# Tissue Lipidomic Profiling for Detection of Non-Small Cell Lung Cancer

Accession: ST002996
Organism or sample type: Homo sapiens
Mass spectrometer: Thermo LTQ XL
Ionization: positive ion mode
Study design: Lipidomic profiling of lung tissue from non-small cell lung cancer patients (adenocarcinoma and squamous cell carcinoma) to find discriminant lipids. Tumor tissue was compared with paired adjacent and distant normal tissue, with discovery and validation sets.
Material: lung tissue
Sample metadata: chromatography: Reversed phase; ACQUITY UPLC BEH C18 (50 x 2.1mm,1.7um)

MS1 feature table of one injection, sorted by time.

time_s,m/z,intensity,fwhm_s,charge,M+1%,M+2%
987,836.805,2.2e6,8,1,63,-
987,563.539,1.1e6,13,1,51,-
987,424.364,6.6e5,31,-,-,-
987,841.761,5.4e5,8,-,-,-
987,167.013,5.1e5,10,-,-,-
987,359.371,4.9e5,7,-,-,-
988,847.791,1.0e6,9,-,-,-
988,537.523,8.7e5,8,-,-,-
988,888.836,7.9e5,9,1,59,-
988,810.790,7.1e5,10,1,74,-
988,589.555,5.5e5,9,-,-,-
989,632.634,4.2e6,9,1,53,-
989,866.813,4.0e6,30,1,64,-
989,1028.954,2.0e6,8,1,94,33
989,121.124,1.3e6,15,-,-,-
989,423.362,1.1e6,27,-,-,-
994,916.902,8.2e5,8,1,60,-
994,720.553,4.7e5,30,-,-,-
995,958.879,5.0e6,10,1,61,23
995,937.818,1.9e6,10,1,65,24
995,1058.995,7.0e5,8,1,77,-
995,1036.916,6.3e5,16,-,-,-
996,911.802,4.6e6,9,1,60,-
996,927.775,1.8e6,9,1,54,-
996,948.894,1.7e6,10,1,64,-
996,1010.898,1.4e6,13,1,78,-
996,100.760,1.3e6,7,-,-,-
996,974.909,8.8e5,8,1,47,-
996,963.833,8.7e5,8,1,54,-
996,100.871,7.9e5,7,-,-,-
996,953.790,5.8e5,10,-,-,-
996,103.650,4.9e5,6,-,-,-
998,607.566,1.4e6,10,1,61,-
998,121.127,5.6e5,26,-,-,-
999,885.787,7.6e6,10,1,59,22
999,984.888,2.9e6,10,1,62,23
999,901.760,2.7e6,9,1,51,-
999,922.879,2.6e6,10,1,63,18
1000,730.574,5.7e5,7,-,-,-
1001,121.118,5.0e5,24,-,-,-
1002,864.837,1.3e6,8,1,59,-
1002,407.367,4.5e5,30,-,-,-
1003,565.554,6.9e5,9,-,-,-
1003,591.571,6.0e5,7,-,-,-
1003,890.853,4.9e5,9,-,-,-
1004,813.684,9.0e5,24,1,41,-
1009,1097.016,1.3e6,8,1,93,49
1010,986.911,1.5e6,10,1,78,33
1010,965.849,7.3e5,8,1,60,-
1010,991.866,4.6e5,6,-,-,-
1011,934.879,4.1e6,9,1,59,-
1011,960.894,2.9e6,10,1,71,-
1011,121.126,7.9e5,24,-,-,-
1011,1012.920,7.6e5,12,1,67,-
1011,939.833,6.6e5,14,1,73,-
1011,1003.015,6.1e5,8,1,69,-
1013,913.818,2.4e6,9,1,61,-
1013,1127.061,8.1e5,8,1,92,-
1013,929.791,8.0e5,7,1,57,-
1013,100.984,4.5e5,7,-,-,-
1015,731.271,5.3e5,51,-,-,-
1018,1044.947,1.8e6,7,1,79,42
1020,974.909,4.6e5,13,1,65,-
1024,988.925,1.0e6,9,1,71,-
1025,936.894,1.8e6,9,1,70,17
1025,1165.079,7.2e5,8,-,-,-
1027,962.910,1.6e6,10,1,57,-
1027,941.849,4.7e5,9,-,-,-
1028,1166.083,8.5e5,7,1,43,-
1030,1195.124,1.7e6,8,1,104,39
1030,121.118,4.8e5,30,-,-,-
1031,950.910,8.7e5,12,1,49,-
1031,976.925,4.8e5,15,1,66,-
1038,964.925,7.9e5,13,1,60,-
1038,990.940,5.6e5,10,1,57,-
1049,121.118,5.7e5,35,-,-,-
1078,122.126,5.7e6,6,-,-,-
